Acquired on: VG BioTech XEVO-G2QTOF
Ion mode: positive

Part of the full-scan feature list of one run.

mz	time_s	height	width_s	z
510.178	304	5.7e1	3	-
493.185	307	1.2e3	4	-
494.196	307	3.7e2	4	-
476.179	307	8.3e1	2	-
513.206	307	6.0e1	4	-
632.218	308	1.1e4	4	1
484.212	308	1.8e2	4	1
122.027	308	1.0e3	4	-
511.198	308	7.8e2	4	-
484.196	308	1.8e2	5	-
493.183	316	4.7e2	5	1
465.186	318	1.5e2	6	-
592.154	318	1.9e2	6	-
185.094	318	1.0e2	6	-
511.192	318	8.5e1	7	-
475.171	320	2.5e2	6	-
159.076	320	3.9e1	7	-
451.173	322	1.1e2	3	-
528.196	328	3.2e2	8	-
485.172	328	3.5e1	6	-
463.174	329	9.7e1	4	-
511.186	329	7.7e1	6	-
527.191	330	1.6e3	7	1
499.191	330	1.1e2	6	-
509.183	331	5.7e2	6	-
499.211	331	4.3e1	7	-
509.196	333	1.1e2	6	-
464.184	333	5.2e1	5	-
482.203	333	4.5e1	6	-
481.186	333	2.2e2	6	-
526.263	335	4.5e1	3	-
510.178	335	1.2e2	3	-
122.028	338	1.1e2	1	-
656.215	338	3.1e2	1	-
493.187	338	2.8e2	2	-
475.171	338	1.5e2	1	-
164.036	338	4.4e2	2	-
674.230	338	1.4e3	2	1
656.230	338	1.5e2	2	-
475.192	338	9.8e1	1	-
509.180	343	2.1e2	2	-
466.190	347	8.2e1	7	-
609.164	347	6.8e2	7	-
511.193	347	1.7e2	6	-
591.145	347	1.0e2	5	-
483.201	349	1.6e3	11	1
493.188	349	2.6e2	6	-
494.188	349	1.4e2	5	-
610.156	350	1.4e2	13	-
475.178	350	1.2e2	8	-
465.201	352	1.4e2	7	-
447.179	352	7.4e1	3	-
610.168	352	1.8e2	6	-
465.185	354	1.9e2	12	-
610.182	354	1.4e2	12	-
509.186	362	2.4e2	2	-
125.059	366	4.4e1	1	-
622.201	367	8.4e1	1	-
498.247	367	1.0e2	1	-
624.203	367	1.3e2	2	-
497.242	367	1.3e2	3	-
133.101	367	8.2e1	3	-
497.230	367	1.4e2	3	-
153.092	368	4.3e1	1	-
622.200	369	6.8e1	3	-
462.192	370	7.1e1	2	-
623.201	370	2.0e2	1	-
164.036	375	6.6e2	3	-
495.190	375	8.3e1	2	-
429.166	375	4.0e1	1	-
629.217	375	4.5e1	1	-
674.227	375	3.5e3	2	1
494.183	375	2.7e2	2	-
122.027	375	1.9e2	1	-
165.039	375	8.1e1	1	-
511.196	376	1.4e3	2	-
632.214	376	2.2e2	1	1
513.191	376	7.8e1	1	-
451.173	376	6.1e1	2	-
656.190	376	5.6e1	2	-
657.239	376	3.8e1	1	-
511.202	376	9.7e2	2	-
493.184	376	6.8e2	3	-
676.236	376	3.5e2	3	1
657.211	376	3.4e1	2	-
513.209	376	9.8e1	3	-
512.219	377	1.1e2	1	-
164.038	386	2.0e2	2	-
595.260	386	5.3e1	2	-
674.228	387	3.6e2	3	-
511.183	387	1.8e2	1	-
675.244	387	1.2e2	3	-
512.194	387	5.1e1	3	-
674.210	388	1.4e2	2	-
187.069	397	1.0e2	4	-
475.166	397	6.6e1	3	-
493.189	398	8.3e2	3	1
159.082	398	7.6e1	2	-
475.183	398	6.7e1	3	-
449.193	398	9.1e1	1	-
